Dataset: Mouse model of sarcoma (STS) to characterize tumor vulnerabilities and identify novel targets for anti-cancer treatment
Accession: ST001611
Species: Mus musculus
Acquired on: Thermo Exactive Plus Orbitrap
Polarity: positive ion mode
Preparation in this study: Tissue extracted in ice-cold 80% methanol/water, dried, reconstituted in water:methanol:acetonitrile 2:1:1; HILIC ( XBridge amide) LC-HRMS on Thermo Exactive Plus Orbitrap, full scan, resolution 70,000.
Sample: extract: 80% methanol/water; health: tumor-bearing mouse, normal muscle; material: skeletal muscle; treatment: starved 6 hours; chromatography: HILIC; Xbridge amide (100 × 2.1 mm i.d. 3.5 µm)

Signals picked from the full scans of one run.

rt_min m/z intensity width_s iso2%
7.92 220.961 5.5e4 5 -
7.94 106.049 2.4e5 5 -
7.94 166.054 2.3e5 10 -
7.94 104.113 1.8e5 10 -
7.94 191.103 1.5e5 7 -
7.94 570.999 1.3e5 6 -
7.94 136.931 1.3e5 28 -
7.94 429.088 1.2e5 5 -
7.94 627.950 7.5e4 5 -
7.94 227.139 7.4e4 10 -
7.94 367.143 6.4e4 6 -
7.94 128.018 5.8e4 27 -
7.94 251.137 3.4e4 6 -
7.96 132.138 4.1e5 11 -
7.96 100.112 3.5e5 9 -
7.96 654.072 3.1e5 5 -
7.96 185.024 3.0e5 7 -
7.96 229.067 3.0e5 6 -
7.96 676.042 2.8e5 5 -
7.96 315.115 2.5e5 6 -
7.96 259.108 2.3e5 6 -
7.96 226.050 2.2e5 6 -
7.96 152.032 2.1e5 8 -
7.96 184.074 2.0e5 6 -
7.96 334.118 1.8e5 6 -
7.96 185.032 1.7e5 7 -
7.96 210.073 1.5e5 6 -
7.96 296.066 1.4e5 5 -
7.96 574.106 1.3e5 6 -
7.96 283.001 1.3e5 6 -
7.96 760.585 1.3e5 36 -
7.96 203.034 1.2e5 7 -
7.96 171.076 1.0e5 3 -
7.96 189.124 9.8e4 6 -
7.96 132.102 9.7e4 12 -
7.96 125.000 9.7e4 6 -
7.96 136.022 8.7e4 35 -
7.96 86.096 8.2e4 12 -
7.96 187.108 7.8e4 6 -
7.96 429.072 7.4e4 5 -
7.96 593.416 3.4e4 5 -
7.96 275.025 3.0e4 6 -
7.96 271.104 2.7e4 8 -
7.97 151.048 4.3e5 7 -
7.97 131.047 3.8e5 6 -
7.97 247.094 3.6e5 13 -
7.97 190.119 3.5e5 7 -
7.97 331.093 2.9e5 6 -
7.97 252.145 2.9e5 12 -
7.97 127.098 1.9e5 12 -
7.97 291.130 1.6e5 5 -
7.97 104.119 1.5e5 5 -
7.97 112.039 1.4e5 5 -
7.97 293.146 1.4e5 5 -
7.97 523.998 1.1e5 5 -
7.97 111.092 9.9e4 15 -
7.97 267.023 9.4e4 7 -
7.97 152.093 7.9e4 6 -
7.97 85.041 7.1e4 9 -
7.97 98.096 6.4e4 8 -
7.97 208.133 6.3e4 9 -
7.97 245.045 5.9e4 5 -
7.97 758.569 5.5e4 11 -
7.97 834.600 5.5e4 6 -
7.97 221.186 4.3e4 5 -
7.97 102.065 3.1e4 14 -
7.97 85.052 2.9e4 6 -
7.99 116.107 1.8e5 11 -
7.99 170.096 7.0e4 18 -
8.01 173.092 1.5e5 9 -
8.01 147.115 1.3e5 5 -
8.01 87.044 1.1e5 9 -
8.01 188.041 6.4e4 6 -
8.01 74.024 5.0e4 11 -
8.01 107.047 4.7e4 6 -
8.01 187.001 4.2e4 8 -
8.03 87.055 3.5e5 8 -
8.03 198.053 2.6e5 6 -
8.03 70.065 2.4e5 4 -
8.03 116.034 1.9e5 8 -
8.03 385.129 1.6e5 6 -
8.03 238.045 1.4e5 5 -
8.03 174.149 1.4e5 7 -
8.03 150.077 1.0e5 5 -
8.03 369.214 9.9e4 7 -
8.03 402.056 8.7e4 12 -
8.03 204.018 8.6e4 6 -
8.03 393.090 7.9e4 7 -
8.03 484.977 2.1e4 6 -
8.03 490.074 1.8e4 14 -
8.05 115.087 4.6e5 6 -
8.05 116.071 4.4e5 7 -
8.05 114.055 4.2e5 6 -
8.05 177.100 2.2e5 7 -
8.05 389.132 2.1e5 7 -
8.05 181.029 1.6e5 27 -
8.05 141.066 1.5e5 6 -
8.05 214.059 1.5e5 7 -
8.05 199.181 1.3e5 35 -
8.05 155.043 1.3e5 10 -
